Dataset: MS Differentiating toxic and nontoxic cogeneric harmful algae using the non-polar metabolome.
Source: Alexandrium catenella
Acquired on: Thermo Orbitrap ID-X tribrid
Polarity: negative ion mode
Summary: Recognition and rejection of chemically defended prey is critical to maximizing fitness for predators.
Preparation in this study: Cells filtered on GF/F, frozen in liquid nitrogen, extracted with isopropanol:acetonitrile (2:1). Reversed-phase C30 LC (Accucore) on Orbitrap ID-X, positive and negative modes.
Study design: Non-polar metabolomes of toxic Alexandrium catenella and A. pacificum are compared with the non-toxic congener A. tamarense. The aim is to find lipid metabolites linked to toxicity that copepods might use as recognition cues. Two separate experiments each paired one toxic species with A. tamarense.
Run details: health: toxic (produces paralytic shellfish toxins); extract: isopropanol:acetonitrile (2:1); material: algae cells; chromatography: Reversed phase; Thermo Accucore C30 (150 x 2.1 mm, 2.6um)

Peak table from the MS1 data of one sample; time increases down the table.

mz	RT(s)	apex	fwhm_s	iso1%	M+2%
847.542	141	2.5e5	4	-	-
567.088	141	2.3e5	3	-	-
787.477	141	1.4e5	4	-	-
597.163	141	1.2e5	3	-	-
419.302	141	9.3e4	3	-	-
399.010	141	9.0e4	7	-	-
1157.740	141	3.9e5	4	159	-
987.497	141	1.9e5	3	-	-
977.510	141	1.1e5	3	-	-
856.543	141	9.3e4	4	-	-
1265.983	141	9.1e4	12	-	-
1120.722	141	8.8e4	4	-	-
890.564	142	3.6e5	12	60	-
200.859	142	8.9e4	7	-	-
967.161	142	8.9e4	2	-	-
894.595	142	2.6e5	3	54	-
839.564	142	1.7e5	4	54	-
1002.617	142	1.4e5	3	88	-
854.528	142	1.2e5	3	-	-
764.496	142	1.0e5	3	-	-
863.417	142	9.0e4	3	-	-
885.502	142	8.7e4	3	-	-
377.268	143	5.0e5	6	-	-
1053.521	143	2.3e5	9	50	-
160.974	143	2.2e5	6	-	-
453.395	143	1.6e5	4	-	-
912.487	143	1.6e5	10	-	-
859.573	143	1.4e5	3	-	-
895.510	143	1.2e5	4	-	-
861.457	143	1.2e5	3	-	-
437.269	143	1.1e5	6	-	-
691.419	143	1.1e5	4	-	-
717.425	143	1.0e5	7	-	-
297.244	143	5.5e5	3	-	-
837.537	143	3.2e5	2	-	-
391.252	143	3.1e5	3	-	-
509.362	143	2.8e5	3	-	-
451.380	143	2.4e5	3	-	-
909.526	143	2.4e5	3	-	-
505.337	143	2.3e5	3	-	-
899.463	143	2.3e5	4	-	-
1037.621	143	2.1e5	4	-	-
765.446	143	2.0e5	3	-	-
571.348	143	2.0e5	3	-	-
956.515	143	1.8e5	3	-	-
701.449	143	1.6e5	3	-	-
293.176	143	1.5e5	41	-	-
465.336	143	1.5e5	3	-	-
813.468	143	1.5e5	3	-	-
905.531	143	1.4e5	4	-	-
979.568	143	1.3e5	3	-	-
423.292	143	1.2e5	3	-	-
860.559	143	1.1e5	3	-	-
529.294	143	9.7e4	4	-	-
835.498	143	9.6e4	4	-	-
889.499	144	5.6e5	4	48	-
573.310	144	4.1e5	3	-	-
856.580	144	3.9e5	3	49	-
457.333	144	3.6e5	3	-	-
783.457	144	3.5e5	3	-	-
781.428	144	3.3e5	3	45	69
604.425	144	3.3e5	3	-	-
255.233	144	3.2e5	3	-	-
173.436	144	3.2e5	10	-	-
785.426	144	3.2e5	4	79	-
599.380	144	3.1e5	4	-	-
829.397	144	3.0e5	3	67	53
299.259	144	3.0e5	4	-	-
997.810	144	2.7e5	3	-	-
869.472	144	2.3e5	7	59	-
893.540	144	2.2e5	3	-	-
700.446	144	2.1e5	4	-	-
685.466	144	2.0e5	2	-	-
379.285	144	1.9e5	2	-	-
685.370	144	1.9e5	3	-	-
861.503	144	1.8e5	4	-	-
859.452	144	1.8e5	3	-	-
449.328	144	1.8e5	4	-	-
370.296	144	1.7e5	2	-	-
473.307	144	1.6e5	4	-	-
927.536	144	1.4e5	3	-	-
878.503	144	1.2e5	6	-	-
435.312	144	1.2e5	2	-	-
623.506	144	1.1e5	4	-	-
430.270	144	9.5e4	7	-	-
481.333	145	5.3e5	3	-	-
430.195	145	4.9e5	4	46	-
757.420	145	4.8e5	3	-	-
808.455	145	4.2e5	2	-	-
831.457	145	4.1e5	3	75	-
807.452	145	3.9e5	4	-	-
847.488	145	3.7e5	3	-	-
737.461	145	3.7e5	2	-	-
173.435	145	3.6e5	4	-	-
784.427	145	3.2e5	3	-	-
369.301	145	3.1e5	2	-	-
716.478	145	3.0e5	3	60	-
433.333	145	3.0e5	2	-	-
911.484	145	2.9e5	4	-	-
998.813	145	2.8e5	2	-	-
